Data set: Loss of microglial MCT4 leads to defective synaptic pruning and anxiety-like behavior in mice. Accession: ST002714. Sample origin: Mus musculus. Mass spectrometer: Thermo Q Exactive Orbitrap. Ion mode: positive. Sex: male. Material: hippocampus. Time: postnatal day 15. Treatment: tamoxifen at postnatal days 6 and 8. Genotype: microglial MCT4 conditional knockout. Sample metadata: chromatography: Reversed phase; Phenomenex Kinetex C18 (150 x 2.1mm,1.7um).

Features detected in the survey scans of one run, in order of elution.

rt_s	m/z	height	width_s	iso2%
150	89.507	1.0e4	4	-
150	265.159	2.6e3	7	-
151	69.045	4.4e4	3	-
151	312.326	3.4e3	4	-
151	384.348	2.5e3	13	-
152	502.293	4.8e4	5	-
152	83.058	1.4e4	6	-
153	280.264	2.2e5	2	-
153	263.237	1.3e4	2	-
153	530.288	3.8e4	3	-
153	512.417	5.9e3	2	-
154	526.293	9.7e4	4	5
154	779.542	3.3e3	19	-
154	548.276	3.1e3	3	-
154	814.537	2.8e3	7	-
154	84.508	5.6e4	7	-
154	242.248	3.7e4	2	-
154	84.619	2.5e4	4	-
154	704.523	2.1e4	18	-
154	363.311	1.5e4	3	-
154	336.326	1.3e4	2	-
154	804.555	1.2e4	17	-
154	759.574	1.1e4	16	-
154	424.364	1.0e4	2	-
154	746.569	1.0e4	17	-
154	837.620	9.9e3	11	-
154	730.594	7.4e3	4	-
154	745.558	6.7e3	13	-
154	87.399	6.1e3	5	-
154	84.731	5.9e3	10	-
154	90.177	5.6e3	6	-
154	880.513	5.2e3	7	-
154	814.631	5.2e3	5	-
154	684.204	5.2e3	12	48
154	719.543	4.9e3	7	-
154	580.361	4.2e3	13	-
154	774.601	3.9e3	21	-
154	267.269	3.2e3	4	-
154	81.729	3.2e3	6	-
154	87.510	3.0e3	8	-
154	836.545	2.5e3	11	-
154	111.522	2.4e3	8	-
155	146.981	3.3e5	6	-
155	105.042	2.5e5	5	-
155	74.071	4.6e4	2	-
155	79.990	2.9e4	2	-
155	86.097	2.6e4	2	-
155	76.039	2.3e4	12	-
155	103.955	2.1e4	4	-
155	84.057	2.0e4	7	-
155	90.977	2.0e4	2	-
155	319.285	1.9e4	3	-
155	380.338	1.2e4	2	-
155	336.311	1.0e4	3	-
155	81.617	8.3e3	17	-
155	106.951	8.0e3	2	-
155	424.342	6.8e3	9	-
155	706.538	6.7e3	4	-
155	859.604	4.9e3	5	-
155	89.729	4.4e3	7	-
155	760.528	4.1e3	15	-
155	124.923	3.8e3	3	-
155	379.336	3.7e3	3	-
155	174.938	3.2e3	5	-
155	377.327	2.6e3	9	-
155	305.248	3.5e4	3	-
155	397.347	1.7e4	3	-
155	831.574	5.1e3	15	-
155	81.988	2.8e3	6	-
155	158.964	2.3e3	3	-
156	111.020	1.9e4	22	-
156	275.258	1.0e4	2	-
156	352.321	5.6e3	3	-
156	768.590	4.7e3	10	-
156	101.075	3.4e3	6	-
156	415.358	3.1e3	3	-
156	211.131	2.9e3	5	-
156	397.325	2.6e3	13	-
156	429.373	2.6e3	8	-
156	69.045	5.2e4	9	-
156	83.058	1.5e4	3	-
156	228.233	7.7e3	2	-
156	824.557	4.6e3	5	-
156	84.067	4.1e3	3	-
156	746.513	2.6e3	13	-
156	90.507	2.5e3	6	-
157	84.058	1.9e4	5	-
158	256.264	2.1e4	2	-
158	268.264	1.2e5	2	-
158	84.619	2.6e4	3	-
158	300.290	2.5e4	2	-
158	783.572	2.0e4	13	-
158	848.557	6.8e3	9	-
158	737.580	4.3e3	11	-
158	125.000	3.1e3	7	-
158	743.541	2.7e3	30	-
158	410.849	2.6e3	6	-
158	138.058	2.5e3	3	-
159	779.578	5.2e3	9	-
159	842.564	4.6e3	18	-
159	256.152	4.5e3	3	-
159	610.336	3.3e3	19	-
159	850.557	2.9e3	13	-
159	882.601	2.8e3	18	-
159	796.582	2.5e3	14	-
159	719.577	2.5e3	11	-
159	845.529	2.4e3	12	-
160	502.293	8.2e4	5	4
160	839.636	7.2e3	17	-
160	760.678	2.8e3	8	-
160	105.042	1.1e5	3	-
160	113.071	5.3e4	2	-
160	326.306	1.3e4	2	-
160	85.076	6.4e3	3	-
160	438.380	2.6e3	5	-
160	815.635	2.6e3	16	-
160	87.510	2.5e3	4	-
160	860.611	2.3e3	11	-
161	124.087	1.3e5	5	-
161	760.643	6.3e3	18	-
161	556.304	4.5e3	3	-
161	333.300	3.5e3	3	-
161	452.278	3.0e3	4	-
162	101.071	5.0e5	15	-
162	810.602	2.5e5	24	-
162	768.555	1.1e5	23	14
162	735.574	8.1e4	17	-
162	84.508	6.0e4	9	-
162	81.045	5.5e4	2	-
162	140.082	4.9e4	7	-
162	223.989	3.9e4	34	-
162	85.040	2.9e4	4	-
162	730.539	2.9e4	24	-
162	798.542	2.9e4	3	-
162	84.619	2.8e4	7	-
162	76.039	2.8e4	17	-
162	789.620	2.6e4	18	-
162	731.607	2.6e4	17	-
162	776.559	2.6e4	24	-
162	84.058	2.5e4	3	-
162	836.616	2.1e4	17	-
162	746.607	2.1e4	24	-
162	95.060	1.7e4	2	-
162	90.065	1.2e4	18	-
162	106.046	1.2e4	7	-
162	105.954	1.1e4	6	-
162	718.539	1.1e4	11	-
162	742.531	1.0e4	16	-
162	97.076	9.8e3	2	-
162	518.322	9.1e3	10	-
162	830.571	8.6e3	14	-
162	90.177	6.3e3	9	-
162	145.980	6.0e3	6	-
162	108.081	5.9e3	4	-
162	718.575	5.5e3	6	-
162	856.583	5.5e3	6	-
162	805.558	5.5e3	17	-
162	144.976	5.5e3	4	-
162	534.296	5.5e3	3	-
162	85.393	5.3e3	11	-
162	85.169	5.2e3	5	-
162	75.055	5.1e3	2	-
162	89.729	4.9e3	10	-
162	885.547	4.5e3	5	-
162	107.070	4.3e3	17	-
162	111.092	4.2e3	5	-
162	81.729	3.9e3	8	-
162	148.087	3.4e3	5	-
162	87.510	3.3e3	6	-
162	761.518	2.9e3	9	-
162	840.640	2.7e3	8	-
162	85.505	2.6e3	13	-
162	87.622	2.4e3	24	-
162	608.393	2.3e3	5	-
162	79.990	2.6e4	6	-
162	106.951	9.0e3	6	-
162	466.330	8.9e3	11	-
162	117.066	6.9e3	4	-
162	89.507	6.6e3	11	-
162	166.098	5.5e3	19	-
162	114.074	4.3e3	4	-
162	118.123	3.1e3	6	-
163	496.340	3.0e5	14	5
163	104.107	1.3e5	2	-
163	564.536	9.2e4	9	9
163	74.071	5.7e4	3	-
163	86.097	3.5e4	3	-
163	546.525	1.5e4	8	-
163	841.558	1.1e4	13	-
163	88.112	9.5e3	3	-
163	369.352	8.1e3	4	-
163	528.309	8.0e3	3	-
163	144.978	6.3e3	4	-
163	87.398	6.1e3	3	-
163	178.991	6.1e3	18	-
163	586.518	6.0e3	7	-
163	115.070	3.8e3	6	-
163	208.016	3.2e3	16	-
163	85.281	3.0e3	10	-
163	132.056	2.8e3	14	-
163	526.432	2.6e3	5	-
163	342.861	2.4e3	8	-
164	114.055	3.0e3	15	-
164	81.045	5.4e4	2	-
164	602.491	4.8e3	7	-
164	124.923	4.4e3	6	-
164	144.988	4.1e3	4	-
164	824.556	3.2e3	5	-
164	84.066	3.0e3	10	-
164	81.988	2.9e3	6	-
164	134.045	2.8e3	38	-
164	233.079	2.8e3	5	-
164	189.053	2.8e3	5	-
164	174.938	2.5e3	9	-
164	112.021	2.5e3	34	-
164	106.040	2.3e3	7	-
165	84.057	2.0e4	3	-
165	840.555	1.8e4	14	-
165	338.342	1.0e4	4	-
165	356.353	7.9e3	3	-
165	114.066	6.9e4	3	-
165	594.377	3.6e3	11	-
166	410.733	3.9e3	5	-
166	84.945	3.5e3	4	-
166	354.337	2.9e3	2	-
166	769.593	2.7e3	17	-
166	83.058	1.6e4	5	-
166	221.994	2.5e3	21	-
168	256.264	2.8e5	2	-
168	766.539	1.3e5	17	-
168	297.290	1.5e4	2	-
168	736.491	3.9e3	12	-
168	85.393	3.8e3	8	-
168	82.279	3.1e3	14	-
168	81.729	2.8e3	6	-
168	740.523	6.9e4	15	-
168	184.074	8.3e3	24	-
168	613.183	5.9e3	9	-
168	395.368	5.4e3	2	-
168	87.399	4.9e3	7	-
168	87.836	4.2e3	5	-
169	124.087	1.0e5	9	-
169	69.045	6.9e4	5	-
169	118.065	3.9e3	5	-
169	796.581	2.7e3	9	-
169	855.572	2.4e3	8	-
169	105.042	1.9e5	3	-
169	110.020	8.4e4	5	-
169	265.253	5.2e4	2	-
169	563.551	1.9e4	2	-
169	247.242	1.6e4	2	-
169	70.568	1.0e4	2	-
169	226.217	4.6e3	2	-
169	142.123	3.0e3	2	-
169	91.006	2.3e3	8	-
170	84.058	2.1e4	5	-
170	267.269	6.1e3	4	-
170	733.613	3.0e3	7	-
171	101.071	4.2e5	4	-
171	74.071	4.4e4	4	-
171	83.054	2.5e3	13	-
171	610.185	3.6e4	10	40
171	828.552	6.8e3	6	-
171	786.506	4.5e3	4	-
171	478.293	3.1e3	5	-
171	796.621	3.1e3	6	-
171	85.281	3.1e3	4	-
171	83.279	2.7e3	5	-
171	815.636	2.3e3	8	-
172	764.523	1.1e5	12	-
172	798.542	2.5e4	4	-
172	558.320	1.4e4	3	-
172	848.557	6.6e3	3	30
172	84.945	4.9e3	7	-
172	812.523	4.3e3	4	-
172	866.529	2.4e3	2	-
172	397.325	2.4e3	17	-
172	748.529	1.4e5	8	-
172	790.539	1.0e5	12	-
172	84.619	2.4e4	9	-
172	762.508	1.8e4	7	-
172	731.543	1.4e4	25	-
172	757.558	1.0e4	6	-
172	754.538	8.4e3	7	-
172	83.168	6.9e3	7	-
172	84.731	5.3e3	4	-
172	800.545	5.3e3	6	-
172	87.836	5.1e3	7	-
172	770.512	4.6e3	4	-
172	89.729	4.4e3	6	-
172	631.114	3.9e3	8	-
172	85.393	3.6e3	4	-
172	83.280	3.4e3	5	-
172	81.729	3.2e3	5	-
172	87.510	2.7e3	6	-
172	510.784	2.6e3	8	-
172	87.947	2.5e3	12	-
173	110.020	7.6e4	8	-
173	308.295	1.1e4	2	-
173	101.068	4.3e3	10	-
173	824.557	3.6e3	6	-
173	381.330	2.6e3	6	-
173	614.181	2.5e3	11	-
173	234.170	2.4e3	8	-
173	622.409	2.4e3	13	-
173	84.064	6.6e4	3	-
173	209.154	2.8e4	3	-
173	191.143	1.0e4	3	-
173	173.133	1.0e4	2	-
173	198.186	9.7e3	2	-
173	208.170	9.6e3	2	-
173	120.056	4.6e3	6	-
173	148.087	4.4e3	5	-
174	226.180	7.0e4	3	-
174	228.196	3.8e4	3	-
174	244.191	1.7e4	3	-
174	163.148	8.5e3	3	-
174	108.081	7.7e3	3	-
174	88.112	7.1e3	4	-
174	156.042	5.1e3	4	-
174	89.507	4.5e3	3	-
174	155.155	4.1e3	5	-
174	112.896	3.1e3	3	-
174	128.107	3.0e3	3	-
174	429.373	2.9e3	7	-
174	158.964	2.5e3	6	-
174	342.861	2.4e3	6	-
174	99.092	2.4e3	4	-
174	105.042	3.7e5	3	-
174	104.107	1.5e5	3	-
174	114.066	1.4e5	3	-
174	74.071	1.2e5	3	-
174	79.990	4.1e4	2	-
174	122.925	3.8e4	2	-
174	86.097	3.6e4	2	-
174	103.955	3.0e4	6	-
174	90.977	2.0e4	2	-
174	83.058	1.9e4	15	-
174	411.363	1.4e4	4	-
174	152.022	1.3e4	3	-
174	106.951	1.2e4	2	-
174	190.912	7.1e3	4	-
174	124.923	6.8e3	4	-
174	94.065	5.7e3	2	-
174	393.352	5.6e3	3	-
174	173.079	5.5e3	6	-
174	81.988	5.2e3	4	-
174	132.003	4.7e3	7	-
174	284.295	4.0e3	5	-
174	136.048	4.0e3	5	-
174	224.989	3.9e3	5	-
174	84.731	3.9e3	3	-
174	84.911	3.7e3	4	-
174	189.053	3.6e3	3	-
174	106.040	2.7e3	4	-
174	719.578	2.7e3	10	-
175	146.981	4.8e5	5	-
175	369.352	1.2e5	6	6
175	383.331	3.5e4	4	-
175	421.285	2.4e4	3	-
175	105.954	1.6e4	6	-
175	836.523	1.5e4	7	27
175	799.545	1.4e4	4	-
175	258.900	9.5e3	3	-
175	844.526	9.3e3	2	-
175	242.926	7.8e3	8	-
175	359.241	7.6e3	6	-
175	145.980	7.3e3	6	-
175	381.316	6.7e3	4	-
175	342.337	6.1e3	3	-
175	206.886	5.5e3	7	-
175	789.526	5.2e3	4	-
175	773.532	4.7e3	3	-
175	89.507	4.5e3	6	-
175	494.810	4.2e3	5	-
175	368.426	4.1e3	7	-
175	298.347	3.6e3	13	-
175	829.555	3.5e3	5	-
175	358.835	3.5e3	3	-
175	276.872	3.1e3	9	-
175	132.035	3.1e3	3	-
175	478.836	2.7e3	3	-
175	748.614	2.7e3	11	-
175	780.588	2.7e3	14	-
175	326.887	2.7e3	9	-
175	103.075	2.7e3	6	-
175	174.938	2.6e3	4	-
175	186.981	2.6e3	2	-
175	226.952	2.5e3	12	-
175	410.849	2.4e3	10	-
175	132.033	2.4e3	12	-
176	81.045	8.3e4	2	-
176	140.082	5.9e4	5	-
176	85.040	3.0e4	3	-
176	100.063	2.9e4	3	-
176	98.071	9.7e3	4	-
176	117.066	6.5e3	2	-
176	530.325	5.0e3	7	-
176	85.076	5.0e3	4	-
176	84.067	2.4e3	7	-
